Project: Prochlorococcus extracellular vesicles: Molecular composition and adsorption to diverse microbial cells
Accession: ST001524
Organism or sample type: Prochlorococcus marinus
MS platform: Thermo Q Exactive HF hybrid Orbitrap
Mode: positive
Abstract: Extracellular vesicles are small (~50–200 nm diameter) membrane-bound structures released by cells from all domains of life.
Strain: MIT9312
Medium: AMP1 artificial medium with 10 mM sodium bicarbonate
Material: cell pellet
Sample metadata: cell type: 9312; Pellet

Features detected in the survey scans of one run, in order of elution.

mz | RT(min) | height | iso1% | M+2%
140.004 | 10.97 | 7.4e4 | - | -
270.012 | 10.97 | 5.5e4 | - | -
139.098 | 11.00 | 2.3e5 | - | -
345.064 | 11.00 | 6.6e4 | - | -
156.113 | 11.00 | 6.3e4 | - | -
102.075 | 11.00 | 6.2e4 | - | -
152.039 | 11.00 | 5.4e4 | - | -
126.103 | 11.02 | 4.3e5 | - | -
113.108 | 11.02 | 1.7e5 | - | -
144.113 | 11.02 | 8.5e4 | - | -
251.034 | 11.05 | 2.4e5 | 23 | 27
310.058 | 11.05 | 1.0e5 | - | -
252.068 | 11.07 | 5.8e5 | - | -
193.043 | 11.07 | 3.6e5 | 14 | 16
253.069 | 11.07 | 1.8e5 | - | -
254.065 | 11.07 | 1.5e5 | - | -
192.009 | 11.07 | 1.4e5 | - | -
115.123 | 11.07 | 1.4e5 | - | -
268.046 | 11.07 | 1.3e5 | - | -
309.025 | 11.07 | 8.9e4 | - | -
322.071 | 11.07 | 7.9e4 | - | -
296.058 | 11.07 | 7.6e4 | - | -
264.080 | 11.08 | 1.1e5 | - | -
113.082 | 11.08 | 1.1e5 | - | -
255.087 | 11.08 | 1.1e5 | - | -
123.092 | 11.08 | 8.8e4 | - | -
323.104 | 11.08 | 5.7e4 | - | -
340.036 | 11.10 | 1.9e5 | - | -
140.021 | 11.10 | 9.2e4 | - | -
242.098 | 11.10 | 9.1e4 | - | -
340.048 | 11.10 | 9.0e4 | - | -
196.062 | 11.10 | 7.9e4 | - | -
124.038 | 11.10 | 7.1e4 | - | -
197.096 | 11.12 | 2.7e5 | - | -
238.123 | 11.12 | 2.0e5 | - | -
402.086 | 11.12 | 1.8e5 | - | -
250.051 | 11.13 | 5.3e5 | - | -
131.082 | 11.13 | 3.2e5 | - | -
380.104 | 11.15 | 5.2e5 | 29 | -
119.090 | 11.15 | 4.3e5 | - | -
670.153 | 11.15 | 1.1e5 | - | -
422.129 | 11.15 | 1.0e5 | - | -
181.048 | 11.15 | 8.0e4 | - | -
126.078 | 11.15 | 7.2e4 | - | -
202.180 | 11.16 | 2.4e5 | - | -
383.123 | 11.16 | 1.7e5 | - | -
421.130 | 11.16 | 1.2e5 | - | -
438.160 | 11.16 | 1.2e5 | - | -
164.093 | 11.16 | 1.1e5 | - | -
505.100 | 11.16 | 1.0e5 | - | -
188.054 | 11.16 | 9.5e4 | - | -
193.134 | 11.16 | 5.4e4 | - | -
134.101 | 11.18 | 9.4e4 | - | -
153.113 | 11.18 | 5.8e4 | - | -
138.078 | 11.18 | 5.7e4 | - | -
143.011 | 11.18 | 5.7e4 | - | -
251.124 | 11.20 | 4.0e5 | - | -
502.159 | 11.20 | 2.5e5 | 18 | -
83.086 | 11.20 | 1.3e5 | - | -
96.081 | 11.20 | 6.2e4 | - | -
224.113 | 11.20 | 6.1e4 | - | -
124.112 | 11.20 | 5.9e4 | - | -
141.077 | 11.21 | 9.4e4 | - | -
857.173 | 11.21 | 7.2e4 | - | -
358.134 | 11.21 | 6.6e4 | - | -
716.145 | 11.21 | 5.7e4 | - | -
313.176 | 11.21 | 5.6e4 | - | -
88.076 | 11.23 | 6.1e5 | - | -
106.087 | 11.23 | 2.5e5 | - | -
849.686 | 11.23 | 1.5e5 | - | -
202.109 | 11.23 | 1.1e5 | - | -
124.051 | 11.23 | 1.1e5 | - | -
270.148 | 11.23 | 1.0e5 | - | -
120.102 | 11.23 | 7.0e4 | - | -
169.108 | 11.23 | 6.8e4 | - | -
162.103 | 11.23 | 6.1e4 | - | -
131.118 | 11.24 | 5.6e5 | - | -
165.071 | 11.24 | 5.2e5 | - | -
111.069 | 11.24 | 5.1e5 | - | -
148.087 | 11.24 | 1.5e5 | - | -
865.163 | 11.24 | 1.2e5 | 51 | -
570.120 | 11.24 | 8.3e4 | 99 | -
153.102 | 11.24 | 6.6e4 | - | -
176.139 | 11.24 | 6.5e4 | - | -
391.119 | 11.24 | 5.5e4 | - | -
194.085 | 11.26 | 2.9e5 | - | -
350.093 | 11.26 | 2.6e5 | - | -
134.081 | 11.26 | 2.6e5 | - | -
233.113 | 11.26 | 2.5e5 | - | -
575.114 | 11.26 | 2.0e5 | 24 | -
330.139 | 11.26 | 1.7e5 | - | -
704.160 | 11.26 | 1.5e5 | 86 | -
850.686 | 11.26 | 1.4e5 | - | -
127.050 | 11.26 | 1.2e5 | - | -
843.193 | 11.26 | 1.0e5 | - | -
312.116 | 11.26 | 8.7e4 | - | -
597.095 | 11.26 | 8.5e4 | - | -
184.108 | 11.26 | 6.3e4 | - | -
712.148 | 11.26 | 6.3e4 | - | -
352.091 | 11.26 | 6.1e4 | - | -
353.138 | 11.26 | 5.8e4 | - | -
115.095 | 11.26 | 5.7e4 | - | -
415.211 | 11.26 | 5.6e4 | - | -
93.045 | 11.26 | 5.4e4 | - | -
581.117 | 11.27 | 5.6e5 | 35 | 19
190.107 | 11.27 | 5.2e5 | 10 | -
643.106 | 11.27 | 4.4e5 | 48 | 35
142.061 | 11.27 | 3.7e5 | - | -
313.051 | 11.27 | 3.6e5 | - | -
389.087 | 11.27 | 3.5e5 | 19 | -
827.215 | 11.27 | 3.5e5 | 47 | 27
239.139 | 11.27 | 2.8e5 | - | -
871.170 | 11.27 | 1.8e5 | 59 | 45
348.060 | 11.27 | 1.7e5 | - | -
168.069 | 11.27 | 1.4e5 | - | -
273.148 | 11.27 | 1.3e5 | - | -
252.144 | 11.27 | 1.2e5 | - | -
620.188 | 11.27 | 9.9e4 | - | -
178.108 | 11.27 | 9.8e4 | - | -
191.093 | 11.27 | 8.4e4 | - | -
144.102 | 11.27 | 8.3e4 | - | -
222.098 | 11.27 | 8.1e4 | - | -
140.057 | 11.27 | 7.8e4 | - | -
314.072 | 11.27 | 7.2e4 | - | -
171.088 | 11.27 | 7.0e4 | - | -
177.051 | 11.27 | 7.0e4 | - | -
603.099 | 11.27 | 7.0e4 | - | -
580.183 | 11.27 | 6.6e4 | - | -
857.675 | 11.27 | 6.5e4 | 102 | -
204.087 | 11.27 | 6.4e4 | - | -
400.244 | 11.27 | 6.0e4 | - | -
302.072 | 11.27 | 6.0e4 | - | -
241.155 | 11.27 | 5.9e4 | - | -
478.053 | 11.29 | 4.2e5 | - | -
166.097 | 11.29 | 1.8e5 | - | -
168.113 | 11.29 | 1.4e5 | - | -
219.134 | 11.29 | 9.4e4 | - | -
188.093 | 11.29 | 8.0e4 | - | -
132.077 | 11.29 | 7.2e4 | - | -
372.062 | 11.29 | 5.9e4 | - | -
88.051 | 11.30 | 2.8e5 | - | -
323.064 | 11.30 | 1.2e5 | - | -
169.097 | 11.30 | 6.0e4 | - | -
160.108 | 11.32 | 1.5e5 | - | -
480.051 | 11.32 | 1.4e5 | - | -
434.063 | 11.32 | 1.4e5 | 34 | -
665.088 | 11.32 | 1.2e5 | 52 | 43
161.128 | 11.32 | 1.2e5 | - | -
132.066 | 11.32 | 8.7e4 | - | -
102.092 | 11.32 | 7.1e4 | - | -
194.104 | 11.32 | 6.7e4 | - | -
139.050 | 11.32 | 5.4e4 | - | -
331.049 | 11.34 | 5.8e5 | 19 | 13
479.055 | 11.34 | 1.7e5 | - | -
500.035 | 11.34 | 1.5e5 | 41 | 32
151.087 | 11.34 | 8.1e4 | - | -
495.017 | 11.34 | 8.0e4 | - | -
186.124 | 11.34 | 7.4e4 | - | -
159.077 | 11.34 | 5.3e4 | - | -
353.031 | 11.35 | 1.1e5 | - | -
183.160 | 11.35 | 9.2e4 | - | -
412.055 | 11.37 | 9.4e4 | - | -
181.051 | 11.38 | 6.5e4 | - | -
194.059 | 11.40 | 1.5e5 | - | -
211.181 | 11.40 | 6.0e4 | - | -
102.128 | 11.42 | 4.0e5 | - | -
165.030 | 11.42 | 6.4e4 | - | -
200.042 | 11.43 | 2.7e5 | - | -
143.048 | 11.43 | 2.1e5 | - | -
140.004 | 11.43 | 7.3e4 | - | -
122.007 | 11.45 | 3.2e5 | - | -
199.006 | 11.45 | 8.9e4 | - | -
437.997 | 11.45 | 8.7e4 | - | -
314.002 | 11.45 | 8.6e4 | - | -
394.007 | 11.45 | 5.8e4 | - | -
167.068 | 11.46 | 2.5e5 | - | -
237.083 | 11.46 | 1.4e5 | - | -
196.057 | 11.48 | 2.2e5 | - | -
318.112 | 11.48 | 1.2e5 | - | -
126.042 | 11.48 | 6.8e4 | - | -
163.123 | 11.48 | 6.6e4 | - | -
259.008 | 11.48 | 6.6e4 | - | -
84.045 | 11.49 | 6.3e5 | - | -
210.072 | 11.49 | 4.0e5 | 11 | 13
269.010 | 11.49 | 1.9e5 | - | -
251.099 | 11.49 | 1.8e5 | - | -
179.126 | 11.49 | 1.7e5 | - | -
209.038 | 11.49 | 1.7e5 | - | -
275.091 | 11.49 | 1.3e5 | - | -
195.023 | 11.49 | 1.1e5 | - | -
291.079 | 11.49 | 1.0e5 | - | -
222.057 | 11.49 | 8.0e4 | - | -
312.052 | 11.49 | 6.9e4 | - | -
294.040 | 11.49 | 6.0e4 | - | -
158.097 | 11.49 | 5.7e4 | - | -
96.056 | 11.51 | 1.7e5 | - | -
142.052 | 11.51 | 1.6e5 | - | -
138.027 | 11.51 | 1.2e5 | - | -
295.074 | 11.51 | 7.5e4 | - | -
87.056 | 11.54 | 3.4e5 | - | -
223.987 | 11.54 | 1.0e5 | - | -
195.974 | 11.54 | 7.2e4 | - | -
237.954 | 11.54 | 6.3e4 | - | -
268.063 | 11.54 | 5.5e4 | - | -
179.997 | 11.54 | 5.5e4 | - | -
155.982 | 11.54 | 5.4e4 | - | -
165.064 | 11.56 | 1.7e5 | - | -
143.082 | 11.56 | 1.1e5 | - | -
88.087 | 11.56 | 8.6e4 | - | -
242.020 | 11.56 | 7.4e4 | - | -
237.001 | 11.56 | 7.1e4 | - | -
150.051 | 11.56 | 6.9e4 | - | -
267.976 | 11.56 | 6.3e4 | - | -
237.987 | 11.57 | 5.1e5 | - | -
225.021 | 11.57 | 3.8e5 | 25 | -
238.988 | 11.57 | 1.8e5 | - | -
236.953 | 11.57 | 1.6e5 | - | -
231.983 | 11.57 | 1.5e5 | 26 | 27
223.021 | 11.57 | 1.3e5 | - | -
206.103 | 11.57 | 1.1e5 | - | -
186.944 | 11.57 | 9.0e4 | - | -
161.999 | 11.57 | 8.3e4 | - | -
352.980 | 11.57 | 6.3e4 | - | -
240.986 | 11.57 | 6.2e4 | - | -
223.039 | 11.57 | 6.1e4 | - | -
239.021 | 11.59 | 5.8e5 | - | -
183.029 | 11.59 | 5.2e5 | - | -
221.023 | 11.59 | 4.7e5 | - | -
201.039 | 11.59 | 3.0e5 | 18 | -
219.989 | 11.59 | 2.7e5 | 26 | 27
240.022 | 11.59 | 2.6e5 | - | -
241.019 | 11.59 | 2.2e5 | - | -
239.985 | 11.59 | 1.7e5 | - | -
222.024 | 11.59 | 1.3e5 | - | -
166.046 | 11.59 | 1.2e5 | - | -
253.965 | 11.59 | 1.1e5 | - | -
143.067 | 11.59 | 8.4e4 | - | -
303.959 | 11.59 | 7.3e4 | - | -
163.033 | 11.60 | 3.5e5 | - | -
120.973 | 11.60 | 1.0e5 | - | -
137.984 | 11.60 | 7.4e4 | - | -
183.073 | 11.60 | 7.2e4 | - | -
454.961 | 11.60 | 6.0e4 | - | -
152.036 | 11.62 | 1.4e5 | - | -
227.018 | 11.62 | 1.2e5 | - | -
91.055 | 11.65 | 2.4e5 | - | -
253.067 | 11.65 | 6.3e4 | - | -
373.094 | 11.65 | 5.8e4 | - | -
111.067 | 11.67 | 2.1e5 | - | -
468.082 | 11.67 | 7.2e4 | - | -
387.075 | 11.68 | 6.2e5 | 25 | 13
217.129 | 11.68 | 4.2e5 | - | -
490.090 | 11.68 | 1.6e5 | - | -
196.017 | 11.68 | 1.1e5 | - | -
751.162 | 11.68 | 1.0e5 | - | -
155.093 | 11.68 | 1.0e5 | - | -
294.093 | 11.68 | 9.8e4 | - | -
137.071 | 11.68 | 7.4e4 | - | -
492.087 | 11.68 | 6.9e4 | - | -
409.057 | 11.68 | 6.8e4 | - | -
552.090 | 11.70 | 3.9e5 | 43 | 31
129.077 | 11.70 | 1.8e5 | - | -
387.087 | 11.70 | 1.5e5 | - | -
273.148 | 11.70 | 9.1e4 | - | -
170.093 | 11.70 | 8.8e4 | - | -
193.134 | 11.70 | 6.0e4 | - | -
191.104 | 11.70 | 5.9e4 | - | -
205.108 | 11.70 | 5.4e4 | - | -
791.179 | 11.71 | 5.7e5 | 55 | 45
729.190 | 11.71 | 4.0e5 | 46 | -
146.092 | 11.71 | 3.9e5 | - | -
181.108 | 11.71 | 1.2e5 | - | -
231.116 | 11.71 | 9.1e4 | - | -
183.078 | 11.71 | 8.1e4 | - | -
168.077 | 11.71 | 7.5e4 | - | -
290.182 | 11.71 | 6.6e4 | - | -
120.056 | 11.71 | 6.4e4 | - | -
112.062 | 11.71 | 6.1e4 | - | -
172.108 | 11.71 | 5.9e4 | - | -
157.028 | 11.71 | 5.5e4 | - | -
155.118 | 11.71 | 5.4e4 | - | -
243.207 | 11.73 | 2.7e5 | - | -
94.546 | 11.73 | 1.6e5 | - | -
226.180 | 11.73 | 1.1e5 | - | -
276.196 | 11.73 | 1.0e5 | - | -
134.081 | 11.74 | 5.7e5 | - | -
116.071 | 11.74 | 1.6e5 | - | -
719.695 | 11.74 | 1.6e5 | - | -
247.048 | 11.74 | 1.4e5 | - | -
98.061 | 11.74 | 1.3e5 | - | -
168.069 | 11.74 | 1.2e5 | - | -
853.178 | 11.74 | 7.3e4 | - | -
277.103 | 11.74 | 6.9e4 | - | -
189.113 | 11.74 | 6.6e4 | - | -
130.159 | 11.76 | 1.3e5 | - | -
731.187 | 11.76 | 1.2e5 | - | -
177.114 | 11.76 | 1.1e5 | - | -
193.109 | 11.76 | 1.1e5 | - | -
726.182 | 11.76 | 1.0e5 | - | -
140.068 | 11.76 | 9.9e4 | - | -
738.208 | 11.76 | 6.7e4 | - | -
257.050 | 11.76 | 5.5e4 | - | -
165.071 | 11.77 | 6.4e5 | - | -
190.107 | 11.77 | 5.0e5 | - | -
248.113 | 11.77 | 1.9e5 | - | -
401.070 | 11.77 | 1.3e5 | - | -
184.075 | 11.77 | 1.2e5 | - | -
715.197 | 11.77 | 1.0e5 | 58 | -
219.061 | 11.77 | 6.5e4 | - | -
268.066 | 11.77 | 5.4e4 | - | -
422.097 | 11.79 | 5.6e5 | 18 | -
286.077 | 11.79 | 5.0e5 | - | -
723.187 | 11.79 | 4.1e5 | 32 | -
424.129 | 11.79 | 3.3e5 | 23 | -
554.156 | 11.79 | 3.2e5 | 30 | -
718.194 | 11.79 | 2.7e5 | 94 | -
769.209 | 11.79 | 2.6e5 | 39 | 27
163.098 | 11.79 | 2.3e5 | - | -
267.083 | 11.79 | 1.8e5 | - | -
743.186 | 11.79 | 1.4e5 | - | -
547.135 | 11.79 | 1.2e5 | - | -
759.163 | 11.79 | 1.2e5 | - | -
447.146 | 11.79 | 1.2e5 | - | -
428.088 | 11.79 | 1.0e5 | - | -
544.140 | 11.79 | 9.9e4 | - | -
630.683 | 11.79 | 9.3e4 | - | -
548.136 | 11.79 | 8.9e4 | - | -
749.695 | 11.79 | 8.1e4 | - | -
425.113 | 11.79 | 8.0e4 | - | -
304.175 | 11.79 | 7.9e4 | - | -
545.157 | 11.79 | 7.0e4 | - | -
210.197 | 11.79 | 6.4e4 | - | -
302.054 | 11.79 | 6.0e4 | - | -
288.074 | 11.79 | 5.9e4 | - | -
533.155 | 11.80 | 6.4e5 | 18 | -
470.136 | 11.80 | 6.0e5 | 27 | -
448.166 | 11.80 | 6.0e5 | - | -
163.060 | 11.80 | 5.9e5 | - | -
707.711 | 11.80 | 4.4e5 | 30 | -
198.097 | 11.80 | 3.6e5 | - | -
354.108 | 11.80 | 3.2e5 | 39 | -
867.283 | 11.80 | 3.2e5 | 68 | -
210.072 | 11.80 | 3.0e5 | - | -
411.098 | 11.80 | 2.6e5 | 30 | -
177.051 | 11.80 | 2.6e5 | - | -
342.140 | 11.80 | 2.4e5 | - | -
109.029 | 11.80 | 1.7e5 | - | -
168.065 | 11.80 | 1.7e5 | - | -
99.044 | 11.80 | 1.6e5 | - | -
527.640 | 11.80 | 1.4e5 | - | -
459.652 | 11.80 | 1.4e5 | - | -
812.251 | 11.80 | 1.4e5 | - | -
362.097 | 11.80 | 1.4e5 | - | -
374.167 | 11.80 | 1.3e5 | - | -
298.077 | 11.80 | 1.2e5 | - | -
405.180 | 11.80 | 9.5e4 | - | -
207.061 | 11.80 | 9.3e4 | - | -
208.045 | 11.80 | 7.6e4 | - | -
228.196 | 11.80 | 7.4e4 | - | -
221.088 | 11.80 | 7.4e4 | - | -
313.176 | 11.80 | 7.0e4 | - | -
199.119 | 11.80 | 6.9e4 | - | -
316.088 | 11.80 | 6.2e4 | - | -
251.124 | 11.80 | 6.1e4 | - | -
182.092 | 11.80 | 6.1e4 | - | -
198.185 | 11.80 | 5.8e4 | - | -
289.092 | 11.82 | 4.6e5 | - | -
204.087 | 11.82 | 2.8e5 | - | -
212.053 | 11.82 | 2.6e5 | - | -
704.213 | 11.82 | 2.4e5 | 55 | -
88.040 | 11.82 | 1.5e5 | - | -
307.102 | 11.82 | 1.4e5 | - | -
259.081 | 11.82 | 1.3e5 | - | -
138.055 | 11.82 | 1.3e5 | - | -
335.082 | 11.82 | 1.0e5 | - | -
305.071 | 11.82 | 9.0e4 | - | -
467.641 | 11.82 | 8.7e4 | - | -
108.081 | 11.82 | 7.9e4 | - | -
115.039 | 11.82 | 7.7e4 | - | -
271.081 | 11.82 | 6.9e4 | - | -
366.913 | 11.82 | 5.9e4 | - | -
620.662 | 11.83 | 3.1e5 | 83 | -
190.119 | 11.83 | 1.1e5 | - | -
705.174 | 11.83 | 9.8e4 | - | -
157.097 | 11.83 | 9.2e4 | - | -
391.284 | 11.83 | 8.4e4 | - | -
287.079 | 11.83 | 8.1e4 | - | -
363.310 | 11.83 | 6.5e4 | - | -
698.697 | 11.83 | 6.1e4 | - | -
609.677 | 11.85 | 5.5e5 | 78 | -
780.736 | 11.85 | 2.1e5 | 95 | -
617.666 | 11.85 | 1.7e5 | - | -
713.160 | 11.85 | 1.2e5 | - | -
524.131 | 11.85 | 1.1e5 | - | -
348.131 | 11.85 | 7.9e4 | - | -
158.129 | 11.85 | 5.8e4 | - | -
382.083 | 11.87 | 5.8e5 | - | -
137.082 | 11.87 | 4.9e5 | - | -
434.188 | 11.87 | 4.6e5 | 21 | -
876.232 | 11.87 | 4.5e5 | 61 | 38
